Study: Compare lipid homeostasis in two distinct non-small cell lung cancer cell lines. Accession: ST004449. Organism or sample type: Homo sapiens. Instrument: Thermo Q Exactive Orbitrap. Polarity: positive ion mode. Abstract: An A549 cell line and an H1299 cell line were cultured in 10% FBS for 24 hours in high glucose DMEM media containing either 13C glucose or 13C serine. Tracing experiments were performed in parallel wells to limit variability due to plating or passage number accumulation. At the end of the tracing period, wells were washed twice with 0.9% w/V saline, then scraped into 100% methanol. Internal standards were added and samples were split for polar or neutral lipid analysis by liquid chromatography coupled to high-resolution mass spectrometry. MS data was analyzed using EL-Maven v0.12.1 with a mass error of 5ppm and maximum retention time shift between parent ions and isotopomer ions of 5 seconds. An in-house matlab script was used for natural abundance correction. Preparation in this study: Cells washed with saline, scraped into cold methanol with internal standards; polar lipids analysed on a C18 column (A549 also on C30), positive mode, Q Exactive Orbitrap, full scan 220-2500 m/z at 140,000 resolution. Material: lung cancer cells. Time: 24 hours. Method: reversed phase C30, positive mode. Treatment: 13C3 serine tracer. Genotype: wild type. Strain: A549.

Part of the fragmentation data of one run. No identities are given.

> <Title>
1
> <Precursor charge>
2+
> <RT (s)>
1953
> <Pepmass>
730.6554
#Product m/z	Rel. Int.
105.070	39
117.070	7
122.096	7
131.085	9
355.299	8
384.325	57
386.341	100
401.352	28
403.367	25
667.612	8

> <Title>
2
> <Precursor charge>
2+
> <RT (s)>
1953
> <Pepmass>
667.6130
#Product m/z	Rel. Int.
100.112	48
105.070	84
131.085	15
382.387	31
383.392	31
384.326	54
384.401	37
385.406	18
386.341	100
649.650	53

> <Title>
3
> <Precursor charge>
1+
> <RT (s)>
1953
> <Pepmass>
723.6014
#Product m/z	Rel. Int.
59.049	3
59.060	3
195.037	1
386.664	1
635.601	2
709.550	1
723.599	100

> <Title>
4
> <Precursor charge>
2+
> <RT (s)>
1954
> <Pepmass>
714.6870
#Product m/z	Rel. Int.
105.070	70
106.073	7
117.070	9
122.096	10
384.325	22
385.329	14
386.341	100
403.368	15
414.373	24
415.376	32

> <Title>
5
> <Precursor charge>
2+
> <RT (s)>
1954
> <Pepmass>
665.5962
#Product m/z	Rel. Int.
55.054	2
83.086	6
100.112	99
117.139	22
364.357	23
366.372	24
381.383	100
383.399	98
384.324	4
647.644	62

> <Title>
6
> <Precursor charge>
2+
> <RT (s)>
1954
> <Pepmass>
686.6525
#Product m/z	Rel. Int.
105.070	94
106.073	22
131.086	16
384.325	37
385.329	55
386.341	92
387.344	100
402.356	17
403.369	13
404.372	15

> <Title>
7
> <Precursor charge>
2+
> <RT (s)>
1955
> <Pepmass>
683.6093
#Product m/z	Rel. Int.
100.112	51
105.070	33
117.070	18
131.085	19
381.383	37
382.387	72
383.390	48
384.325	100
401.352	31
647.635	81

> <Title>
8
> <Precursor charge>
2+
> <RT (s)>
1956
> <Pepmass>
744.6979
#Product m/z	Rel. Int.
59.060	9
60.081	13
105.070	43
131.085	9
355.300	10
384.326	69
386.341	100
401.352	36
403.367	23
667.611	9

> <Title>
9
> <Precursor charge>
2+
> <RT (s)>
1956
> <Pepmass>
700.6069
#Product m/z	Rel. Int.
105.070	100
106.073	16
122.096	20
131.086	21
143.016	24
383.312	24
384.325	50
385.329	55
386.340	53
401.361	32

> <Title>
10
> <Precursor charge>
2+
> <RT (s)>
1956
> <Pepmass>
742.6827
#Product m/z	Rel. Int.
58.065	87
74.096	19
105.070	51
215.610	9
355.298	11
384.325	63
386.341	100
401.350	22
403.368	27
667.607	10

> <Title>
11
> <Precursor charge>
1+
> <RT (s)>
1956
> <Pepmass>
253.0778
#Product m/z	Rel. Int.
108.926	100
116.968	3
126.937	28
132.963	29
150.973	7
168.984	76
193.020	2
211.031	11

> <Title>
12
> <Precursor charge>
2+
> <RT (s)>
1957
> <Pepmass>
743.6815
#Product m/z	Rel. Int.
58.065	56
59.060	100
105.070	28
131.086	13
384.324	30
385.327	31
386.339	29
387.343	27
403.365	14
404.369	15

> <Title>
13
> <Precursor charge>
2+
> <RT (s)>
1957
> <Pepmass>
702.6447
#Product m/z	Rel. Int.
105.070	32
117.070	19
131.085	22
355.299	11
356.302	13
384.325	67
385.329	100
401.352	34
402.355	43
666.600	13

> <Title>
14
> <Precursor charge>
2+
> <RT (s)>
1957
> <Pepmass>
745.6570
#Product m/z	Rel. Int.
105.070	39
117.070	13
355.300	18
384.326	100
385.329	28
386.341	36
387.345	44
401.353	64
402.357	17
665.599	20

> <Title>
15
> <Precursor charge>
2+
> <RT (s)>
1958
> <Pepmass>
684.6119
#Product m/z	Rel. Int.
100.112	29
105.070	63
117.070	28
131.085	34
382.386	33
383.389	37
384.325	88
385.329	100
402.356	36
648.636	43

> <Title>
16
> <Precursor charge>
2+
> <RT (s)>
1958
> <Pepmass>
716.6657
#Product m/z	Rel. Int.
105.070	53
117.069	9
122.096	9
131.085	12
355.301	12
358.309	19
384.326	68
386.341	100
401.353	28
403.367	24

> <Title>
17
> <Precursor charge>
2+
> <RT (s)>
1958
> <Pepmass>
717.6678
#Product m/z	Rel. Int.
105.070	79
131.085	23
372.326	25
384.325	100
385.328	24
386.341	27
387.345	30
399.337	28
401.351	38
417.346	31

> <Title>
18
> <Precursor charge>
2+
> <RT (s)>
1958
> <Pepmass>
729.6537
#Product m/z	Rel. Int.
105.070	60
117.070	25
131.085	31
355.297	16
384.325	100
385.328	16
386.341	43
401.352	44
412.356	72
429.383	33

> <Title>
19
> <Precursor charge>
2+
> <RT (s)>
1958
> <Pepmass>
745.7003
#Product m/z	Rel. Int.
105.070	35
131.085	16
355.298	13
384.325	100
385.329	23
386.341	27
387.344	33
401.352	65
402.356	12
665.596	19

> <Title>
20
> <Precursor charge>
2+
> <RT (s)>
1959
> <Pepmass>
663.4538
#Product m/z	Rel. Int.
57.070	8
100.112	34
364.354	14
381.384	47
383.141	14
439.203	46
495.265	100
551.327	35
607.390	8
645.631	21

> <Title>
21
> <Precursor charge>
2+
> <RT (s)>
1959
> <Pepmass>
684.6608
#Product m/z	Rel. Int.
100.112	27
105.070	51
131.085	28
382.386	26
383.390	35
384.326	71
385.328	100
401.353	25
402.356	25
648.637	43

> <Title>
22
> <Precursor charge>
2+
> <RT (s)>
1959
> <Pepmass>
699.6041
#Product m/z	Rel. Int.
105.070	83
117.070	21
122.096	16
131.085	23
382.310	28
384.325	100
399.336	27
400.363	25
401.352	42
417.342	20

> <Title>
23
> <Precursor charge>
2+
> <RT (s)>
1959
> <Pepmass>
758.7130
#Product m/z	Rel. Int.
58.065	10
74.096	100
105.070	27
131.086	10
355.299	8
384.326	65
386.341	14
401.351	19
414.373	44
431.398	10

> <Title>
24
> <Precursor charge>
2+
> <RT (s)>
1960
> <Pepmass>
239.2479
#Product m/z	Rel. Int.
83.085	1
89.060	3
116.968	7
117.971	3
133.086	1
152.751	1
157.170	10
196.039	2
197.041	3
239.248	100

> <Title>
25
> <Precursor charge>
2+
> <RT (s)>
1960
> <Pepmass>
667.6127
#Product m/z	Rel. Int.
100.112	44
105.070	88
131.085	18
382.385	24
383.393	29
384.326	39
384.401	27
385.405	23
386.341	100
649.651	37

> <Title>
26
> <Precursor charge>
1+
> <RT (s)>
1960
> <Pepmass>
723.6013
#Product m/z	Rel. Int.
59.049	4
59.060	3
86.024	1
94.991	1
135.036	1
342.820	1
392.477	1
407.289	1
495.267	3
723.599	100

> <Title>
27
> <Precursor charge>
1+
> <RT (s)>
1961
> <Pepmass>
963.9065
#Product m/z	Rel. Int.
100.112	40
117.138	4
235.997	2
364.356	25
381.383	100
645.628	92
678.847	2
795.344	2
908.426	2

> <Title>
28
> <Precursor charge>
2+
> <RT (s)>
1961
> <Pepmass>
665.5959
#Product m/z	Rel. Int.
83.086	5
100.112	100
105.070	2
117.138	22
364.357	24
366.372	25
381.383	99
383.399	100
384.326	5
647.644	72

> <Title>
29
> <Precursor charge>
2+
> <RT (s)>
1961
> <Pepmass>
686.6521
#Product m/z	Rel. Int.
105.070	88
106.073	15
117.070	14
131.085	16
384.326	39
385.329	54
386.341	81
387.344	100
402.355	17
404.372	16

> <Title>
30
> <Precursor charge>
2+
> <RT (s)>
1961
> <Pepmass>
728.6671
#Product m/z	Rel. Int.
105.070	36
117.070	11
131.086	18
355.298	16
384.325	100
386.342	42
401.352	45
403.365	8
647.630	7
665.590	12

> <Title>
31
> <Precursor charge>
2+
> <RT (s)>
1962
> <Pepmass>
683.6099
#Product m/z	Rel. Int.
100.112	47
105.070	29
131.085	24
365.361	18
381.384	30
382.387	76
383.389	53
384.326	100
401.352	30
647.635	84

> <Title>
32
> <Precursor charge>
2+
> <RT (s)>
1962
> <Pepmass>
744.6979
#Product m/z	Rel. Int.
59.061	13
60.081	17
105.070	52
122.096	9
131.085	11
355.300	11
384.326	72
386.341	100
401.352	33
403.368	22

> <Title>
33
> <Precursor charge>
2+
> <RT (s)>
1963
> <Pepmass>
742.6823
#Product m/z	Rel. Int.
58.065	100
60.081	10
74.096	19
105.070	49
131.085	19
355.300	9
384.325	59
386.341	93
401.353	27
403.365	21

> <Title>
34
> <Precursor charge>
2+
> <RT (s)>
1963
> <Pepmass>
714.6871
#Product m/z	Rel. Int.
105.070	65
122.096	7
131.085	8
384.326	23
385.330	14
386.341	100
401.351	8
403.367	15
414.371	30
415.375	34

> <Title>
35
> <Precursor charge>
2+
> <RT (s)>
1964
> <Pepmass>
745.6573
#Product m/z	Rel. Int.
105.070	35
131.085	14
355.298	11
384.326	100
385.329	22
386.341	32
387.344	41
401.353	60
402.356	16
665.597	13

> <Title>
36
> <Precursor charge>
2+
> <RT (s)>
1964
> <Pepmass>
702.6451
#Product m/z	Rel. Int.
105.070	37
117.070	17
131.085	27
355.298	13
356.302	15
384.325	76
385.329	100
401.352	31
402.355	45
666.600	13

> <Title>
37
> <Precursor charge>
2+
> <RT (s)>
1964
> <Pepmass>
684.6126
#Product m/z	Rel. Int.
100.112	32
105.070	70
131.085	37
382.386	41
383.390	44
384.325	88
385.329	100
401.352	33
402.356	37
648.639	45

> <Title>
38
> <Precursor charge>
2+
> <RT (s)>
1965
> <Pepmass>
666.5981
#Product m/z	Rel. Int.
100.112	100
101.115	17
117.138	22
365.360	18
367.375	18
381.383	50
382.386	70
383.399	57
384.402	76
648.647	91

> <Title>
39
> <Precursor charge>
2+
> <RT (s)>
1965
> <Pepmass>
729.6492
#Product m/z	Rel. Int.
105.070	64
117.070	23
131.085	31
355.299	18
384.325	100
385.328	15
386.341	51
401.352	55
412.357	81
429.384	34

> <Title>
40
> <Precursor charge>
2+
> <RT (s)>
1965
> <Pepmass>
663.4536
#Product m/z	Rel. Int.
57.070	9
100.112	30
364.356	14
381.383	52
383.140	18
439.203	50
495.266	100
551.328	35
607.386	8
645.631	14

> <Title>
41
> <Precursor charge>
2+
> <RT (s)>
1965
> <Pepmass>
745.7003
#Product m/z	Rel. Int.
60.081	12
105.070	39
131.085	15
384.325	100
385.329	26
386.340	27
387.344	37
401.352	61
402.357	13
665.601	20

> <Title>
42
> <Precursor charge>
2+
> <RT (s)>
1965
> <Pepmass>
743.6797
#Product m/z	Rel. Int.
58.065	41
59.061	100
74.096	7
105.070	23
122.096	9
384.324	19
385.326	20
386.340	25
387.344	30
404.370	10

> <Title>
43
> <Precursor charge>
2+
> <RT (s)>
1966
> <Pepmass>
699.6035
#Product m/z	Rel. Int.
105.070	79
117.070	23
122.096	16
131.085	24
382.310	38
384.325	100
399.335	31
400.362	19
401.352	35
417.344	16

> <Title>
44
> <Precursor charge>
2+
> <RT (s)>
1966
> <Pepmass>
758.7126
#Product m/z	Rel. Int.
58.065	13
74.096	100
105.070	22
117.069	6
131.085	8
384.325	50
386.341	11
401.352	22
414.372	37
431.399	11

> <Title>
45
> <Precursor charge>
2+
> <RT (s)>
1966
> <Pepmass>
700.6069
#Product m/z	Rel. Int.
105.070	100
122.096	17
131.085	23
143.016	18
383.311	16
384.325	65
385.329	52
386.341	50
401.356	23
402.356	15

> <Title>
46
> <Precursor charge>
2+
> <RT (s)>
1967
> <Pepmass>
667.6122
#Product m/z	Rel. Int.
100.112	51
105.070	89
131.085	17
382.387	26
383.393	27
384.325	47
384.401	26
385.406	21
386.341	100
649.649	41

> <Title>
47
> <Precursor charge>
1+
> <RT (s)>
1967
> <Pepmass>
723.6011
#Product m/z	Rel. Int.
59.049	3
59.061	3
60.056	1
85.101	1
126.057	2
161.979	1
310.179	1
551.317	2
723.600	100

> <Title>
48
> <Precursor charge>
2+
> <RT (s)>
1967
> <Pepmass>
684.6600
#Product m/z	Rel. Int.
100.112	28
105.070	56
117.070	29
131.085	31
383.389	28
384.325	78
385.329	100
401.353	26
402.356	25
648.638	41

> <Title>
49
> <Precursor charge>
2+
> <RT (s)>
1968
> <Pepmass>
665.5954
#Product m/z	Rel. Int.
83.086	6
95.085	3
100.112	96
117.138	23
364.357	25
366.372	23
381.383	99
383.399	100
384.326	5
647.644	68

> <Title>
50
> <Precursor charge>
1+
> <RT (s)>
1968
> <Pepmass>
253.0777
#Product m/z	Rel. Int.
108.926	100
116.968	3
126.937	26
132.963	31
150.973	7
168.984	76
193.020	2
211.031	10

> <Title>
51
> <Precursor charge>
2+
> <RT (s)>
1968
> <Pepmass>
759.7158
#Product m/z	Rel. Int.
58.065	8
59.061	100
74.096	69
105.070	18
384.325	19
385.329	20
401.353	14
402.355	8
414.373	10
415.375	18

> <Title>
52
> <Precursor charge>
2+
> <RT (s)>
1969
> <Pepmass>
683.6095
#Product m/z	Rel. Int.
100.112	54
101.115	20
105.070	35
131.085	22
381.383	31
382.386	76
383.389	49
384.326	100
401.352	30
647.635	84

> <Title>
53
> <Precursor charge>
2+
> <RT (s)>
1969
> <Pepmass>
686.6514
#Product m/z	Rel. Int.
105.070	80
106.073	14
117.070	12
131.085	14
384.325	36
385.329	48
386.341	76
387.344	100
402.355	15
404.371	13

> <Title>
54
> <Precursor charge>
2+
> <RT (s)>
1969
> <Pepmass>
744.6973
#Product m/z	Rel. Int.
59.061	9
60.081	13
105.070	43
131.086	10
355.300	9
384.326	65
386.341	100
401.352	28
403.368	24
667.609	9

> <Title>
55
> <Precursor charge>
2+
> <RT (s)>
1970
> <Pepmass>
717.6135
#Product m/z	Rel. Int.
105.070	100
122.096	21
131.085	26
372.325	24
384.325	89
385.328	24
386.341	29
387.345	40
401.352	37
417.346	27

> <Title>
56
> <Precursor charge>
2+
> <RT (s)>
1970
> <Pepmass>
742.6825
#Product m/z	Rel. Int.
58.065	74
74.096	17
105.070	39
117.070	9
131.086	8
384.325	58
386.341	100
401.353	30
403.366	17
414.375	10

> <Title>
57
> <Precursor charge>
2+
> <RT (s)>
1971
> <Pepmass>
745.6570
#Product m/z	Rel. Int.
105.070	33
131.085	15
355.298	14
384.326	100
385.329	26
386.341	31
387.345	37
401.352	65
402.354	12
665.597	19

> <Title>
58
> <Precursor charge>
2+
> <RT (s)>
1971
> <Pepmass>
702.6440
#Product m/z	Rel. Int.
105.070	37
117.070	18
131.085	23
355.298	10
356.303	14
384.325	72
385.329	100
401.352	37
402.355	43
666.601	12

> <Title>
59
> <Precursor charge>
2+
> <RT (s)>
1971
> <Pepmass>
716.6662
#Product m/z	Rel. Int.
105.070	51
122.097	9
131.085	10
355.301	9
358.311	25
384.326	66
386.341	100
401.351	30
403.368	22
667.608	8

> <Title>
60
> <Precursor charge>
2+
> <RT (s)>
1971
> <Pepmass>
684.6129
#Product m/z	Rel. Int.
100.112	28
105.070	55
131.085	35
382.386	35
383.390	34
384.326	69
385.329	100
401.351	25
402.355	34
648.640	42

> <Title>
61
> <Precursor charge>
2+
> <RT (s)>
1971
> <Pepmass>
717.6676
#Product m/z	Rel. Int.
105.070	100
131.085	31
372.324	27
384.325	95
385.328	30
386.340	33
387.345	33
399.336	31
401.351	38
417.346	31

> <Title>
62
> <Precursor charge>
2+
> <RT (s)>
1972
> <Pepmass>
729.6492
#Product m/z	Rel. Int.
105.070	59
117.070	25
131.086	28
355.298	15
384.326	100
385.330	16
386.341	42
401.352	42
412.357	69
429.384	28

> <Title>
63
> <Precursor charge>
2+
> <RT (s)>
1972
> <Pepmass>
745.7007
#Product m/z	Rel. Int.
105.070	36
131.085	15
355.299	13
384.325	100
385.329	26
386.341	31
387.345	34
401.352	55
402.357	13
665.598	18

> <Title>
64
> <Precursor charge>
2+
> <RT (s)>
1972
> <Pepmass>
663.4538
#Product m/z	Rel. Int.
100.112	35
117.139	7
364.355	13
381.383	60
383.139	23
439.203	53
495.265	100
551.328	46
607.389	10
645.628	25

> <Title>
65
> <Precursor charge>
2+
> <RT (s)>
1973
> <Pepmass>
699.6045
#Product m/z	Rel. Int.
105.070	94
117.070	26
122.097	14
131.085	24
382.311	42
384.326	100
399.336	32
400.362	27
401.352	40
417.343	21

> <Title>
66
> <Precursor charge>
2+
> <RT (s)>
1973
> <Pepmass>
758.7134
#Product m/z	Rel. Int.
58.065	9
74.096	100
105.070	29
117.070	7
131.085	8
384.325	51
386.341	10
401.352	28
414.372	46
431.398	11

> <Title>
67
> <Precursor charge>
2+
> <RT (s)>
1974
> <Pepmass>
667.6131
#Product m/z	Rel. Int.
100.112	52
105.070	89
131.085	19
382.388	33
383.393	30
384.325	46
384.402	27
385.405	18
386.341	100
649.651	38

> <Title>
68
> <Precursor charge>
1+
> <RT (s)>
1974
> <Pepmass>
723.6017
#Product m/z	Rel. Int.
59.049	3
59.060	2
99.119	1
132.037	1
204.070	1
354.896	1
371.413	1
495.267	2
695.618	1
723.599	100

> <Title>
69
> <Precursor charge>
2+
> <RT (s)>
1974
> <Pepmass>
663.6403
#Product m/z	Rel. Int.
100.112	46
117.138	12
364.357	21
381.384	82
383.142	22
439.203	60
495.265	100
551.327	39
607.391	10
645.633	22

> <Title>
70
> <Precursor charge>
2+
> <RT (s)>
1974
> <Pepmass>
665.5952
#Product m/z	Rel. Int.
83.085	6
100.112	100
117.138	22
131.086	2
364.356	25
366.372	25
381.383	99
383.399	98
384.325	5
647.644	64

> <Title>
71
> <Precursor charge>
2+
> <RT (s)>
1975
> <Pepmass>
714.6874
#Product m/z	Rel. Int.
58.065	8
105.070	85
122.096	12
131.086	9
384.327	22
385.329	20
386.341	100
403.368	17
414.372	27
415.376	35

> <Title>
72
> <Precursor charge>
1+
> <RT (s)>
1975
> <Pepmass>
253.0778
#Product m/z	Rel. Int.
108.926	100
126.937	24
132.963	29
150.973	8
168.984	63
193.020	3
211.031	11

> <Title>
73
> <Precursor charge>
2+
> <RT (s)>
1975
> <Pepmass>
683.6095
#Product m/z	Rel. Int.
100.112	53
105.070	29
131.085	19
365.361	17
381.383	36
382.387	71
383.390	51
384.326	100
401.352	29
647.634	78

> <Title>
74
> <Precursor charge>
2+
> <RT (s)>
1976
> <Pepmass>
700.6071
#Product m/z	Rel. Int.
105.070	100
106.073	19
117.070	21
122.096	25
131.085	30
384.327	75
385.327	60
386.339	57
401.355	24
402.353	19

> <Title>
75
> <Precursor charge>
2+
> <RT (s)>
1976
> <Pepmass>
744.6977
#Product m/z	Rel. Int.
59.060	10
60.081	14
105.070	44
117.070	9
131.085	12
355.300	8
384.326	59
386.341	100
401.352	28
403.367	23

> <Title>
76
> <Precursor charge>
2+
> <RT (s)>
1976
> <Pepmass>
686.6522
#Product m/z	Rel. Int.
105.070	32
131.085	8
384.326	43
385.329	63
386.341	85
387.344	100
401.352	17
402.356	25
403.367	17
404.372	20

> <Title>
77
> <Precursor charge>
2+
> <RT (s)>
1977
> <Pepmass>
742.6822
#Product m/z	Rel. Int.
58.065	100
74.096	20
105.070	52
117.070	17
131.085	18
355.299	13
384.326	71
386.341	99
401.353	39
403.367	16

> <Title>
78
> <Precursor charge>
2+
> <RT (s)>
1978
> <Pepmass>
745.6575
#Product m/z	Rel. Int.
105.070	39
117.070	13
131.086	22
355.297	16
384.326	100
385.329	25
386.342	34
387.344	39
401.352	57
665.596	16

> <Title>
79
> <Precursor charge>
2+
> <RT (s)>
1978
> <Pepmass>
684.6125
#Product m/z	Rel. Int.
100.112	30
105.070	55
117.070	28
131.086	33
382.387	34
383.390	36
384.325	94
385.329	100
402.356	32
648.635	46

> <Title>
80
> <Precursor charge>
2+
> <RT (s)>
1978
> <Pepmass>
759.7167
#Product m/z	Rel. Int.
58.065	10
59.061	100
74.096	68
105.070	13
384.327	21
385.330	17
401.350	10
402.355	11
414.370	9
415.376	17

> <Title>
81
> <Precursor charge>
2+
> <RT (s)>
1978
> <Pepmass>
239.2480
#Product m/z	Rel. Int.
89.059	3
116.968	6
117.971	2
130.159	1
133.086	1
157.170	10
179.106	1
196.040	1
197.041	4
239.248	100

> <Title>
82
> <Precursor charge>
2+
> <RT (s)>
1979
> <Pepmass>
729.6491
#Product m/z	Rel. Int.
105.070	53
117.070	25
131.085	26
355.300	13
384.325	100
385.328	16
386.341	41
401.352	39
412.357	66
429.384	26

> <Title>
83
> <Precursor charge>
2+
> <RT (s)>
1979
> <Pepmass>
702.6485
#Product m/z	Rel. Int.
105.070	34
117.070	19
131.085	26
355.299	11
356.302	16
384.326	75
385.329	100
401.352	33
402.355	45
666.600	13

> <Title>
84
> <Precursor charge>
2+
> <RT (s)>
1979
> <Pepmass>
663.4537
#Product m/z	Rel. Int.
57.070	8
100.112	32
364.357	14
381.383	55
383.139	19
439.203	55
495.265	100
551.328	34
607.390	13
645.630	14

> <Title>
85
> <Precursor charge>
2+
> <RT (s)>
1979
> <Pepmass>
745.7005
#Product m/z	Rel. Int.
105.070	39
117.069	12
131.085	13
355.300	12
384.326	100
385.328	25
386.341	28
387.344	36
401.353	59
665.593	18

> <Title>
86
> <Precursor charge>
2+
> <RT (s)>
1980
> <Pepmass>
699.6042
#Product m/z	Rel. Int.
105.070	80
131.086	19
355.299	17
382.311	33
384.325	100
399.334	30
400.318	18
400.357	17
401.351	49
417.345	25

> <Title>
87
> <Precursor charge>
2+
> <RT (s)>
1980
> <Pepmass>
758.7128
#Product m/z	Rel. Int.
58.065	12
74.096	100
105.070	27
131.086	7
355.297	5
384.325	53
386.342	13
401.352	30
414.372	43
431.398	6

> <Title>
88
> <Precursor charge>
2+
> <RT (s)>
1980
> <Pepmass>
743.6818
#Product m/z	Rel. Int.
58.065	55
59.061	100
74.096	12
105.070	25
384.324	27
385.330	30
386.340	35
387.346	41
401.346	12
402.355	15

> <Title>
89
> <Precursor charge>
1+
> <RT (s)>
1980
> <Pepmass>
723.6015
#Product m/z	Rel. Int.
59.049	3
59.061	3
96.922	1
99.114	1
103.872	1
142.954	1
409.681	2
469.026	1
538.287	2
723.599	100

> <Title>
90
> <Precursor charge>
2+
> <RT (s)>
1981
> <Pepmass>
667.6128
#Product m/z	Rel. Int.
100.112	56
105.070	100
131.085	17
382.388	30
383.393	35
384.326	40
384.402	28
385.405	24
386.341	96
649.651	41

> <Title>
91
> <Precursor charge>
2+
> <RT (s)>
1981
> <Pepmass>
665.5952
#Product m/z	Rel. Int.
83.085	5
100.112	94
117.138	20
364.357	22
366.372	22
381.383	100
383.399	95
384.325	4
647.644	64

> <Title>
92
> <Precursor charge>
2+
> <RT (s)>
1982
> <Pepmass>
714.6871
#Product m/z	Rel. Int.
105.070	67
122.096	9
384.325	20
385.330	16
386.341	100
387.343	7
401.352	11
403.367	16
414.373	27
415.375	35

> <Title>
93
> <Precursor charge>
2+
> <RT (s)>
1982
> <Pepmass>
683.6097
#Product m/z	Rel. Int.
100.112	62
105.070	36
131.085	19
365.360	21
381.384	40
382.387	89
383.390	53
384.325	100
401.353	32
647.636	74

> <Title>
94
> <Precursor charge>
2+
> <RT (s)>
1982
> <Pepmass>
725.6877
#Product m/z	Rel. Int.
88.668	4
100.112	28
128.814	5
247.215	5
364.357	17
381.384	100
445.968	5
452.191	5
484.567	5
645.630	67

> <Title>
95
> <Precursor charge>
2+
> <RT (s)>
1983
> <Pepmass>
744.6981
#Product m/z	Rel. Int.
59.060	11
60.081	13
105.070	47
131.085	11
355.299	10
384.326	76
386.341	100
401.352	33
403.367	23
667.618	8

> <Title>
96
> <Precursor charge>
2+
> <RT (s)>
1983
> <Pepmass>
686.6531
#Product m/z	Rel. Int.
105.070	76
106.073	14
131.085	16
384.326	39
385.329	55
386.341	86
387.344	100
402.356	19
403.367	14
404.371	16

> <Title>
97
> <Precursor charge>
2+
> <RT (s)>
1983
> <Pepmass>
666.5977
#Product m/z	Rel. Int.
100.112	100
101.115	15
117.138	23
365.360	15
367.376	14
381.383	50
382.387	69
383.399	49
384.402	68
648.647	72

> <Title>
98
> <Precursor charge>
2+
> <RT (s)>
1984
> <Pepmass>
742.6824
#Product m/z	Rel. Int.
58.065	86
60.081	8
74.096	17
105.070	50
131.085	16
384.325	66
386.341	100
401.352	32
403.369	16
667.609	11

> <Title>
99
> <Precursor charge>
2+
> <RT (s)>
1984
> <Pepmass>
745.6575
#Product m/z	Rel. Int.
105.070	32
117.070	16
131.085	15
355.298	15
384.325	100
385.330	31
386.341	32
387.345	38
401.353	56
665.596	23

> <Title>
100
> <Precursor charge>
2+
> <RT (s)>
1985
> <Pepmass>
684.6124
#Product m/z	Rel. Int.
100.112	32
105.070	57
117.070	23
131.085	34
382.387	35
383.390	32
384.326	79
385.329	100
402.356	31
648.638	46
